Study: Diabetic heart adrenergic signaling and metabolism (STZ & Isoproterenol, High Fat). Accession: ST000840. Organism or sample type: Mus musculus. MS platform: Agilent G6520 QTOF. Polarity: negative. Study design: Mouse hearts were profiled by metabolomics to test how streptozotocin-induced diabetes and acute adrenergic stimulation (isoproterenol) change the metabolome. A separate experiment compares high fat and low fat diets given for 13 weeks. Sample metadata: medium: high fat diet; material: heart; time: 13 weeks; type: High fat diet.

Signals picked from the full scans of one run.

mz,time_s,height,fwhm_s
823.519,1858,1.0e3,5
120.030,1859,8.5e2,6
1121.971,1860,8.5e2,4
826.569,1861,1.2e3,26
759.539,1862,1.5e3,36
805.443,1862,9.3e2,10
465.107,1864,1.1e3,42
285.083,1865,1.2e3,46
741.493,1865,8.4e2,5
701.478,1866,9.4e2,57
841.543,1867,1.5e3,79
442.118,1869,8.5e2,9
637.181,1869,8.4e2,38
728.497,1870,1.0e3,56
550.496,1870,9.2e2,39
616.339,1873,8.6e2,53
768.498,1874,2.1e3,143
778.509,1874,1.0e3,43
781.470,1874,8.5e2,71
809.551,1875,1.9e3,160
854.539,1875,8.4e2,37
769.499,1877,1.2e3,122
233.031,1878,9.3e2,15
797.515,1879,1.4e3,31
656.545,1879,1.1e3,170
767.501,1879,9.2e2,23
208.059,1880,9.8e2,34
211.066,1882,1.5e3,61
550.497,1882,9.5e2,81
670.547,1882,8.4e2,33
745.464,1884,1.5e3,38
849.531,1884,1.0e3,58
770.518,1884,8.8e2,12
586.471,1885,1.4e3,162
819.558,1886,3.8e3,183
728.496,1886,1.0e3,95
804.445,1887,1.5e3,96
732.484,1888,1.3e3,70
247.032,1888,9.7e2,17
958.197,1888,8.5e2,13
849.518,1889,8.5e2,28
700.475,1891,2.3e3,259
792.541,1891,2.1e3,220
778.503,1891,9.2e2,6
289.042,1894,9.0e2,40
712.428,1894,8.8e2,38
797.515,1895,1.5e3,99
805.451,1895,1.0e3,45
232.988,1895,9.3e2,32
770.511,1896,1.2e3,41
233.031,1896,9.5e2,16
866.539,1902,9.6e2,100
465.106,1902,1.1e3,12
767.502,1903,1.1e3,26
442.113,1903,8.5e2,29
770.522,1904,9.9e2,13
786.483,1905,1.1e3,58
442.116,1907,9.9e2,21
674.456,1908,1.1e3,100
759.534,1909,1.4e3,90
407.137,1909,1.2e3,139
1023.324,1909,1.1e3,91
796.518,1910,3.4e3,187
247.029,1910,9.2e2,4
959.937,1911,1.4e3,206
120.030,1911,1.0e3,22
849.523,1912,9.7e2,9
285.081,1913,1.2e3,13
864.522,1913,9.4e2,34
233.029,1914,9.2e2,11
807.452,1914,8.9e2,13
443.110,1915,1.2e3,118
1025.325,1915,9.2e2,94
303.217,1917,1.5e3,52
247.032,1917,1.0e3,23
327.216,1918,1.7e3,97
793.542,1918,1.5e3,120
766.499,1919,4.3e3,91
854.540,1919,8.9e2,57
801.531,1920,1.7e3,95
770.517,1922,1.1e3,15
767.499,1922,1.0e3,28
674.457,1924,1.1e3,32
289.047,1926,8.5e2,19
233.031,1926,8.3e2,13
837.512,1927,1.5e3,81
442.111,1928,9.6e2,15
805.458,1928,8.9e2,24
753.444,1929,8.7e2,26
479.160,1929,8.5e2,15
806.456,1933,1.2e3,16
781.475,1933,9.0e2,11
778.511,1934,1.3e3,58
849.537,1934,9.2e2,12
841.550,1935,1.1e3,10
479.154,1935,9.8e2,59
745.455,1937,1.2e3,5
798.480,1937,8.7e2,9
716.484,1938,1.6e3,50
744.522,1938,1.2e3,148
793.538,1938,1.2e3,57
830.462,1938,1.1e3,72
786.493,1940,1.1e3,20
837.513,1941,1.6e3,71
732.475,1943,1.2e3,31
701.477,1943,8.9e2,61
601.209,1943,8.3e2,85
745.456,1944,1.2e3,49
232.987,1945,1.0e3,64
391.267,1947,8.3e2,89
840.540,1948,2.5e3,195
798.503,1949,8.4e2,10
755.458,1950,1.6e3,136
808.548,1951,3.5e3,194
282.236,1951,1.0e3,213
828.959,1952,9.1e2,99
841.542,1953,1.3e3,123
779.520,1953,8.4e2,5
208.058,1955,9.5e2,93
838.523,1956,1.6e3,179
806.459,1956,8.9e2,10
802.530,1957,1.0e3,119
465.115,1957,9.6e2,4
776.510,1959,4.0e3,180
895.583,1959,1.5e3,109
253.203,1959,1.0e3,71
781.467,1960,9.3e2,74
233.029,1961,8.5e2,30
227.189,1963,8.6e2,17
782.467,1964,8.4e2,33
742.499,1965,2.2e3,48
756.463,1965,8.7e2,75
247.035,1965,8.3e2,14
777.498,1967,2.2e3,61
285.083,1967,1.6e3,185
759.513,1967,1.0e3,26
247.032,1967,8.7e2,19
890.541,1968,1.1e3,37
778.513,1969,1.5e3,114
738.453,1969,8.9e2,7
755.470,1970,1.3e3,26
781.458,1970,1.1e3,12
327.219,1970,8.7e2,8
797.506,1971,9.7e2,32
670.556,1971,8.3e2,91
889.536,1972,2.7e3,86
211.067,1972,1.5e3,14
256.222,1974,1.2e3,63
442.114,1977,1.1e3,54
771.536,1977,9.1e2,10
806.462,1978,1.3e3,15
911.530,1979,8.9e2,5
303.217,1982,1.5e3,85
754.502,1982,1.3e3,45
806.474,1984,1.0e3,10
465.111,1986,1.1e3,24
329.236,1986,9.1e2,13
758.502,1989,1.4e3,14
771.524,1989,1.0e3,10
247.033,1990,9.5e2,11
809.540,1991,1.4e3,17
407.138,1991,1.0e3,36
256.219,1992,9.9e2,6
759.495,1992,9.4e2,19
600.208,1993,1.4e3,193
745.450,1993,1.1e3,28
654.532,1994,1.2e3,41
1112.938,1996,1.1e3,30
227.187,1996,8.6e2,102
271.087,1996,8.3e2,6
253.203,1997,8.5e2,26
247.030,1999,9.7e2,12
773.505,2000,1.4e3,7
991.915,2000,9.4e2,370
866.536,2003,1.2e3,66
801.530,2003,9.4e2,57
806.458,2004,1.1e3,17
442.112,2004,1.0e3,19
773.499,2006,1.2e3,49
680.548,2007,1.2e3,46
758.486,2009,1.8e3,13
253.202,2012,9.0e2,41
303.215,2014,1.0e3,9
407.139,2015,9.1e2,28
878.498,2016,9.5e2,14
701.474,2016,9.2e2,66
751.506,2017,2.0e3,107
465.112,2017,1.0e3,21
593.545,2019,1.5e3,162
329.235,2019,1.2e3,36
781.477,2020,1.1e3,35
146.017,2020,9.2e2,43
699.469,2022,4.7e3,248
331.251,2022,1.2e3,8
880.533,2022,1.1e3,11
600.208,2023,1.4e3,63
721.449,2024,2.5e3,70
849.553,2024,1.8e3,83
777.524,2024,8.4e2,34
303.215,2025,8.7e2,17
754.508,2026,2.1e3,72
880.522,2026,1.1e3,71
759.478,2026,1.1e3,56
233.031,2026,9.6e2,28
232.988,2026,9.1e2,16
771.538,2028,1.7e3,69
652.558,2029,1.0e3,139
816.540,2030,4.7e3,81
760.496,2031,3.5e3,64
843.520,2031,9.6e2,34
878.491,2031,9.5e2,34
770.536,2032,3.2e3,76
758.478,2032,2.1e3,42
755.502,2032,1.4e3,45
823.531,2033,4.4e3,75
247.030,2033,1.2e3,35
824.521,2038,2.5e3,82
465.105,2039,1.1e3,9
804.549,2039,8.6e2,37
636.182,2039,8.5e2,51
842.523,2041,1.6e3,102
818.536,2042,1.5e3,18
762.493,2044,8.6e2,48
914.544,2045,1.2e3,12
289.043,2045,1.0e3,97
794.534,2047,1.2e3,6
407.136,2047,1.0e3,31
232.986,2047,8.6e2,13
819.537,2050,8.9e2,13
807.551,2052,8.7e2,9
123.999,2053,8.6e2,11
818.539,2056,1.4e3,35
684.567,2056,1.3e3,73
282.239,2058,9.2e2,6
848.532,2060,3.3e3,8
806.550,2060,1.4e3,25
785.548,2064,1.3e3,12
618.553,2067,1.4e3,66
327.215,2069,8.4e2,60
850.478,2071,1.3e3,20
683.557,2072,1.4e3,52
636.185,2072,9.0e2,39
817.545,2076,9.3e2,9
289.047,2079,9.4e2,9
813.508,2081,1.3e3,7
676.494,2081,8.4e2,26
657.545,2082,9.5e2,14
198.942,2082,8.7e2,59
849.491,2083,1.9e3,18
842.542,2083,9.6e2,19
208.061,2089,8.8e2,13
248.957,2090,1.1e3,7
637.181,2090,8.8e2,59
